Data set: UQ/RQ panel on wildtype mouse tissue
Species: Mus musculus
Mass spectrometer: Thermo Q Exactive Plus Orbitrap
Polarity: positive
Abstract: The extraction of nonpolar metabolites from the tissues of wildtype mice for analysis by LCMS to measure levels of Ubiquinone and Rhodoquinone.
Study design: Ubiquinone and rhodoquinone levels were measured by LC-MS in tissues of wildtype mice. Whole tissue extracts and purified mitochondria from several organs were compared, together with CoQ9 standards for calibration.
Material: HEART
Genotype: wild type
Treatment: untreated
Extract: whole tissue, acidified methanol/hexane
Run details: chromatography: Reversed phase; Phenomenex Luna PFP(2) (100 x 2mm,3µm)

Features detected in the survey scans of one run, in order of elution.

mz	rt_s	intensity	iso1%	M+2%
649.432	338	1.3e4	-	-
889.786	338	1.2e4	-	-
812.641	338	1.2e4	-	-
811.611	338	1.2e4	-	-
705.502	338	1.1e4	-	-
914.770	339	3.0e4	-	-
839.664	339	1.3e4	-	-
916.798	339	3.1e4	-	-
600.470	340	2.1e4	-	-
818.455	340	1.7e4	-	-
889.640	341	2.8e4	-	-
748.548	341	1.3e4	-	-
934.681	341	1.9e4	-	-
707.480	341	1.4e4	-	-
978.762	341	1.3e4	-	-
973.812	342	2.7e4	-	-
863.619	342	2.3e4	-	-
891.792	342	2.2e4	-	-
623.504	342	1.9e4	-	-
759.578	342	1.1e4	-	-
881.652	343	2.0e4	-	-
649.421	343	1.9e4	-	-
731.423	343	1.9e4	-	-
998.819	343	2.3e4	31	-
843.717	343	1.7e4	-	-
660.497	343	1.5e4	-	-
792.576	343	1.5e4	-	-
775.568	343	1.5e4	-	-
610.608	344	2.8e4	-	-
908.676	344	2.0e4	-	-
905.642	344	1.9e4	-	-
619.430	344	1.9e4	-	-
665.581	344	1.7e4	45	-
792.596	344	1.5e4	-	-
903.730	344	1.4e4	-	-
727.455	344	1.3e4	-	-
629.493	344	1.2e4	-	-
639.417	344	1.2e4	-	-
799.581	344	1.1e4	-	-
700.555	344	1.1e4	-	-
687.386	344	2.4e4	-	-
879.590	344	2.3e4	-	-
858.657	344	1.5e4	-	-
949.635	344	1.2e4	-	-
787.458	344	1.1e4	-	-
642.507	346	1.6e4	-	-
880.607	346	1.3e4	-	-
955.746	346	1.2e4	-	-
900.709	346	2.8e4	-	-
679.476	346	2.1e4	-	-
747.523	346	1.2e4	-	-
749.537	346	1.2e4	-	-
631.628	347	1.9e4	-	-
693.468	347	1.8e4	-	-
995.720	347	1.7e4	-	-
892.807	347	1.6e4	-	-
945.214	347	1.5e4	74	-
648.498	347	1.5e4	-	-
707.478	347	1.3e4	-	-
710.501	347	1.2e4	-	-
621.431	348	2.9e4	-	-
757.462	348	2.0e4	-	-
679.484	348	2.0e4	-	-
974.813	348	1.9e4	-	-
753.504	348	1.7e4	-	-
602.524	348	1.5e4	-	-
619.422	348	1.5e4	-	-
645.504	348	1.2e4	-	-
872.736	348	1.2e4	-	-
985.701	348	1.1e4	-	-
977.756	349	3.0e4	-	-
808.620	349	2.5e4	-	-
949.818	349	2.3e4	-	-
929.730	349	1.9e4	-	-
649.517	349	1.8e4	-	-
873.697	349	1.7e4	-	-
677.476	349	1.6e4	-	-
636.663	349	1.2e4	-	-
932.690	349	1.8e4	-	-
791.550	349	1.8e4	-	-
714.445	349	1.5e4	-	-
965.709	349	1.4e4	-	-
702.535	349	1.4e4	-	-
748.540	349	1.3e4	-	-
959.713	349	1.3e4	80	-
859.678	349	1.2e4	-	-
699.410	350	1.9e4	-	-
983.677	350	1.7e4	57	-
707.473	350	1.5e4	-	-
757.451	350	1.5e4	-	-
621.628	350	1.5e4	40	-
890.652	350	1.3e4	-	-
690.520	350	1.2e4	-	-
978.755	351	2.3e4	-	-
767.527	351	1.4e4	-	-
843.701	352	1.3e4	-	-
939.747	352	2.6e4	-	-
761.578	352	1.1e4	-	-
699.399	353	1.8e4	-	-
998.825	353	1.4e4	56	-
882.658	354	1.8e4	-	-
619.429	354	1.8e4	-	-
789.526	354	1.3e4	-	-
793.585	354	1.3e4	-	-
829.628	354	1.2e4	-	-
665.467	354	3.0e4	-	-
674.424	354	3.0e4	-	-
959.685	354	2.7e4	73	58
915.714	354	2.6e4	-	-
649.429	354	2.4e4	-	-
934.673	354	2.3e4	-	-
716.556	354	1.9e4	-	-
797.663	354	1.8e4	-	-
635.457	354	1.6e4	-	-
880.768	354	1.5e4	-	-
693.457	354	1.4e4	-	-
622.413	354	1.4e4	-	-
656.523	354	1.2e4	-	-
815.654	354	1.2e4	-	-
758.576	354	1.1e4	-	-
840.668	355	2.9e4	59	-
908.675	355	2.6e4	-	-
823.685	355	2.5e4	71	-
600.490	355	2.0e4	-	-
904.731	355	1.8e4	-	-
648.420	355	1.4e4	-	-
949.234	355	1.4e4	-	-
923.221	355	1.3e4	-	-
973.800	355	1.2e4	-	-
813.637	356	2.5e4	-	-
814.647	356	2.2e4	-	-
818.723	356	1.8e4	71	-
900.790	356	1.4e4	-	-
797.673	357	1.7e4	-	-
659.511	357	1.2e4	-	-
771.643	357	3.2e4	-	-
933.688	357	3.1e4	68	-
853.743	357	1.9e4	-	-
635.466	357	1.9e4	-	-
687.398	357	1.5e4	-	-
642.505	357	1.4e4	-	-
787.617	358	2.2e4	69	-
723.507	358	1.7e4	-	-
614.484	358	1.6e4	-	-
702.537	358	1.3e4	-	-
802.594	358	1.3e4	-	-
998.813	358	1.2e4	-	-
793.572	358	1.2e4	-	-
838.622	358	1.1e4	-	-
779.151	359	2.6e4	71	73
792.580	359	1.2e4	-	-
650.436	359	1.2e4	-	-
993.703	360	1.3e4	-	-
639.410	360	1.3e4	-	-
789.514	360	1.8e4	-	-
819.600	360	1.7e4	64	-
940.756	360	1.7e4	-	-
858.667	360	1.6e4	-	-
947.750	360	1.4e4	-	-
651.545	360	1.3e4	-	-
955.749	361	3.1e4	47	-
835.569	361	2.7e4	-	-
972.746	361	2.5e4	-	-
605.413	361	2.3e4	-	-
879.591	361	2.3e4	-	-
787.603	361	2.1e4	-	-
881.655	361	2.0e4	-	-
791.545	361	1.9e4	-	-
841.687	361	1.9e4	70	63
967.682	361	1.9e4	-	-
818.456	361	1.7e4	-	-
714.585	361	1.5e4	-	-
857.660	361	1.4e4	-	-
683.434	361	1.3e4	-	-
645.499	361	1.2e4	-	-
673.523	361	1.2e4	-	-
726.464	361	1.2e4	-	-
808.672	362	2.8e4	66	-
946.712	362	2.2e4	-	-
788.499	362	2.1e4	-	-
727.461	362	1.5e4	-	-
973.775	362	1.2e4	-	-
665.584	362	1.5e4	-	-
930.733	362	1.3e4	-	-
810.547	363	1.5e4	-	-
880.608	363	1.2e4	-	-
942.730	363	1.2e4	-	-
892.662	364	2.5e4	-	-
926.773	364	1.4e4	-	-
633.447	364	1.3e4	-	-
914.734	365	2.4e4	-	-
985.702	365	1.4e4	-	-
872.751	365	1.4e4	-	-
951.657	365	1.3e4	-	-
855.645	365	1.2e4	-	-
908.686	365	2.6e4	-	-
687.384	365	2.4e4	-	-
925.809	365	2.4e4	-	-
879.617	365	2.0e4	-	-
631.550	365	2.0e4	-	-
